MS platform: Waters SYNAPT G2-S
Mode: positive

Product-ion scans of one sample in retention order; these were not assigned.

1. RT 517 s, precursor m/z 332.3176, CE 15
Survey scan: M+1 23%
91.0567 , 20
92.0602 , 3
240.2617 , 47
241.2641 , 11
332.3177 , 100

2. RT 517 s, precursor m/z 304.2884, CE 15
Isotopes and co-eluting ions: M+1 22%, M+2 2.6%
84.0829 , 5
91.0555 , 40
92.0608 , 7
143.1135 , 4
180.1100 , 12
212.2334 , 60
213.2339 , 7
224.1045 , 6
289.2014 , 5
304.2881 , 100

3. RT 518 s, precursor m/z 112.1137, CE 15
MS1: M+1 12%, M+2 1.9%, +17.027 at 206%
79.0620 , 10
84.0833 , 49
85.0849 , 24
112.1131 , 100

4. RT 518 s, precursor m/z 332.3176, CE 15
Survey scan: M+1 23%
91.0568 , 14
92.0597 , 2
240.2623 , 48
241.2638 , 6
332.3180 , 100

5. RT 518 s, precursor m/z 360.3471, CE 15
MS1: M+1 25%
91.0571 , 22
162.0918 , 2
254.2424 , 3
268.2918 , 38
269.2928 , 8
272.1925 , 3
277.1021 , 2
300.0285 , 15
346.2236 , 2
360.3474 , 100

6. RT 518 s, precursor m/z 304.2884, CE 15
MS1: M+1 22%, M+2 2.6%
58.0679 , 4
91.0569 , 21
92.0603 , 6
95.0621 , 5
117.0581 , 7
160.0996 , 7
212.2323 , 84
219.0786 , 4
230.2392 , 4
304.2883 , 100

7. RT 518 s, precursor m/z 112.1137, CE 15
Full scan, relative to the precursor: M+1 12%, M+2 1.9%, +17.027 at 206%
84.0827 , 100
112.1132 , 27

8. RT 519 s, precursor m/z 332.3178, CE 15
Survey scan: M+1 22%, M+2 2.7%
91.0563 , 19
92.0599 , 4
240.2625 , 54
241.2660 , 9
332.3167 , 100

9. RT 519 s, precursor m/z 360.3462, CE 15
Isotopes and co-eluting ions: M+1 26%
91.0580 , 17
110.0971 , 2
183.1910 , 2
201.0350 , 3
267.9903 , 2
268.2904 , 51
269.2954 , 10
360.3470 , 100

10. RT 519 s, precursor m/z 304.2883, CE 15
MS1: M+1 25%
91.0573 , 32
110.0714 , 5
157.1003 , 4
177.1226 , 7
212.2316 , 63
230.1441 , 5
242.9171 , 7
289.1111 , 4
290.1630 , 11
304.2883 , 100

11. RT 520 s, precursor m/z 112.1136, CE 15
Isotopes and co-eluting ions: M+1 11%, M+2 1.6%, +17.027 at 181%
84.0835 , 9
112.1146 , 100

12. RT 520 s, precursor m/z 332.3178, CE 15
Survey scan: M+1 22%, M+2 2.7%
91.0569 , 24
92.0602 , 5
240.2613 , 57
241.2648 , 11
332.3176 , 100

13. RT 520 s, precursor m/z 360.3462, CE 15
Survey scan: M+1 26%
91.0570 , 20
92.0592 , 3
151.0678 , 1
268.2907 , 24
269.2923 , 4
269.2997 , 5
270.3001 , 1
297.1819 , 1
299.9352 , 1
360.3467 , 100

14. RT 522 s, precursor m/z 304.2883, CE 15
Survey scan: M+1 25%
58.0677 , 5
91.0563 , 26
107.0853 , 5
153.0641 , 4
174.1171 , 4
201.7785 , 5
212.2310 , 46
258.1454 , 4
267.1736 , 5
304.2887 , 100

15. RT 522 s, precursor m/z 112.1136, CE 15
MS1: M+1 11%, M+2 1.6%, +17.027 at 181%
59.8983 , 13
112.1151 , 100

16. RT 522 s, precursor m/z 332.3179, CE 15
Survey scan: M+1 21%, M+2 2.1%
91.0566 , 19
240.2625 , 45
241.2655 , 10
332.3180 , 100

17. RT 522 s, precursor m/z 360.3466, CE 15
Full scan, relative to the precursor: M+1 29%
60.0490 , 2
91.0559 , 8
100.9087 , 1
109.0767 , 2
194.7891 , 2
196.1285 , 2
232.1652 , 2
268.2913 , 32
269.2943 , 9
360.3475 , 100

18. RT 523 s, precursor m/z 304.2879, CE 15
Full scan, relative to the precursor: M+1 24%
84.0853 , 5
91.0576 , 32
92.0597 , 5
184.1091 , 6
208.0930 , 4
212.2312 , 37
212.2388 , 7
213.2344 , 14
276.2151 , 4
304.2888 , 100

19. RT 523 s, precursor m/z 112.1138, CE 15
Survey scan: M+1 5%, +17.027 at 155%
84.0832 , 33
112.1128 , 100

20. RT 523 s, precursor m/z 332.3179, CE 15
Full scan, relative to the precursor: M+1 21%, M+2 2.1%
91.0570 , 17
92.0605 , 2
240.2619 , 42
241.2658 , 8
332.3173 , 100

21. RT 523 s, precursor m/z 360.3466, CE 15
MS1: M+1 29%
91.0563 , 15
218.9456 , 2
223.7736 , 2
268.2903 , 43
269.2901 , 3
269.2992 , 3
360.3457 , 100

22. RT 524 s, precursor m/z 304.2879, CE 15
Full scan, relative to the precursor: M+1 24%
91.0570 , 29
112.1132 , 5
120.0803 , 10
142.0762 , 7
177.1381 , 6
212.2328 , 75
213.2336 , 10
213.2396 , 15
250.9655 , 5
304.2885 , 100

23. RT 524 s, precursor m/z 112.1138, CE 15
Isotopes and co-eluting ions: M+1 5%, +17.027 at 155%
84.0833 , 100

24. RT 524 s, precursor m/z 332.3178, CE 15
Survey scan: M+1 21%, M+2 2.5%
91.0570 , 21
92.0589 , 2
240.2625 , 49
241.2646 , 9
332.3169 , 100

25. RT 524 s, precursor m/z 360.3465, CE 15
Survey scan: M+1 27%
91.0561 , 12
120.0813 , 1
249.8525 , 2
257.1270 , 2
268.2900 , 47
269.2962 , 9
280.9676 , 3
360.3469 , 100

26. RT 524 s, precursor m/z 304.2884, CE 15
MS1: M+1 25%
91.0565 , 19
92.0614 , 6
113.1136 , 4
130.0875 , 3
132.0702 , 3
212.2328 , 48
213.2354 , 8
237.0831 , 4
242.1471 , 4
304.2884 , 100

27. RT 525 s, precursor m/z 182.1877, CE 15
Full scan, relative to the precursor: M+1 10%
67.0356 , 32
100.1159 , 14
106.0667 , 28
109.1041 , 18
123.0818 , 30
123.0942 , 42
140.0580 , 47
165.1361 , 18
166.0636 , 15
182.1843 , 100

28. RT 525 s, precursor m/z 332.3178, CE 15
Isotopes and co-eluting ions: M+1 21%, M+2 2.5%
91.0570 , 16
240.2618 , 49
241.2637 , 6
241.2696 , 3
332.3175 , 100

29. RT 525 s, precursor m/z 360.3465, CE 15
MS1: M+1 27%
58.0695 , 2
59.0709 , 3
91.0570 , 12
96.8643 , 2
268.2909 , 51
269.2951 , 7
360.3471 , 100

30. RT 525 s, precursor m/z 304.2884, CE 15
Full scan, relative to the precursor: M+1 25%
91.0570 , 60
113.0617 , 6
114.1050 , 4
115.0556 , 5
134.0862 , 5
159.0829 , 4
160.0956 , 6
212.2325 , 60
213.2360 , 16
304.2887 , 100
